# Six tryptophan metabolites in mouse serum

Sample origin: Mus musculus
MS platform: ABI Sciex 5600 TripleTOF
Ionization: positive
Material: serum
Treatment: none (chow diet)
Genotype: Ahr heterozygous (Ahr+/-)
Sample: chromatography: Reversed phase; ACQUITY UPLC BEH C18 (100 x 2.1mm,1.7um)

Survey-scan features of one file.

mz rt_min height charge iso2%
808.0413 16.58 1.1e3 - -
796.7525 16.58 1.1e3 - -
692.4451 16.58 4.4e2 - -
800.6684 16.62 1.6e3 - -
770.5571 16.62 1.5e3 - -
858.6050 16.62 9.6e2 - -
841.5687 16.62 7.0e2 - -
811.7238 16.66 1.6e3 - -
848.5581 16.66 1.5e3 - -
814.6776 16.66 1.4e3 - -
828.5578 16.66 1.4e3 - -
849.6272 16.66 1.0e3 - -
420.2665 16.66 9.6e2 - -
420.7636 16.71 1.2e3 - -
825.5647 16.71 1.0e3 - -
560.3725 16.71 9.3e2 - -
824.5615 16.71 6.7e2 - -
818.0681 16.75 1.8e3 - -
878.4861 16.75 1.2e3 - -
627.5272 16.75 1.2e3 - -
892.8708 16.75 1.1e3 - -
839.5696 16.75 9.8e2 - -
384.2439 16.75 9.5e2 - -
809.0164 16.75 4.7e2 - -
802.6205 16.79 1.9e3 - -
661.3125 16.79 1.4e3 - -
828.5897 16.79 1.2e3 - -
441.2067 16.79 9.3e2 - -
250.1790 16.79 9.1e2 - -
868.5272 16.79 8.5e2 - -
863.6337 16.84 1.1e3 - -
848.5995 16.84 9.0e2 - -
827.6125 16.84 6.5e2 - -
326.1630 16.88 1.9e3 - -
876.5611 16.88 1.8e3 1 -
575.4075 16.88 1.8e3 - -
781.5877 16.88 9.0e2 - -
932.5068 16.88 8.8e2 - -
810.0554 16.88 8.7e2 - -
870.5525 16.92 1.4e3 - -
482.4063 16.92 1.2e3 - -
810.0117 16.92 1.2e3 - -
838.5572 16.92 9.6e2 - -
858.5936 16.92 9.5e2 - -
488.3629 16.92 8.2e2 - -
143.9587 16.92 7.4e2 - -
731.5792 16.92 6.6e2 - -
817.5724 16.97 1.9e3 - -
421.3521 16.97 1.3e3 - -
526.4289 16.97 1.0e3 - -
531.3834 16.97 9.6e2 - -
859.6039 16.97 9.5e2 - -
790.5262 16.97 8.6e2 - -
432.7568 16.97 7.9e2 - -
115.9639 16.97 4.9e2 - -
834.6425 17.01 1.4e3 - -
406.8409 17.01 8.5e2 - -
822.5613 17.01 3.7e2 - -
825.6167 17.05 1.9e3 - -
702.4597 17.05 1.2e3 - -
425.2793 17.05 8.2e2 - -
471.7228 17.05 7.4e2 - -
840.5745 17.10 1.8e3 - -
359.3141 17.10 1.3e3 - -
422.3803 17.10 1.2e3 - -
394.3493 17.10 1.0e3 - -
823.6430 17.10 9.8e2 - -
829.5590 17.10 8.4e2 - -
764.6033 17.14 1.8e3 - -
776.6089 17.14 1.5e3 - -
423.2618 17.14 1.4e3 2 -
126.9601 17.14 9.6e2 - -
827.5832 17.14 9.0e2 - -
790.5384 17.14 6.7e2 - -
339.2910 17.14 6.1e2 - -
661.3134 17.18 1.6e3 - -
400.3176 17.18 1.6e3 - -
761.5838 17.18 1.3e3 - -
339.1601 17.18 1.1e3 - -
341.3053 17.18 1.1e3 - -
799.6005 17.18 9.8e2 - -
433.2654 17.18 9.0e2 - -
840.0578 17.22 1.8e3 - -
730.5723 17.22 1.6e3 - -
824.5514 17.22 1.1e3 - -
782.5641 17.22 1.1e3 - -
136.1134 17.22 4.9e2 - -
794.6015 17.27 1.5e3 - -
122.0966 17.27 1.4e3 - -
420.2637 17.27 1.1e3 - -
385.3446 17.27 1.0e3 - -
627.5298 17.27 9.3e2 - -
384.2509 17.27 5.9e2 - -
472.2272 17.27 4.9e2 - -
858.5918 17.31 1.7e3 - -
382.1598 17.31 1.1e3 - -
830.5570 17.31 5.9e2 - -
690.4330 17.31 4.1e2 - -
833.6452 17.35 1.8e3 - -
816.6184 17.35 1.2e3 - -
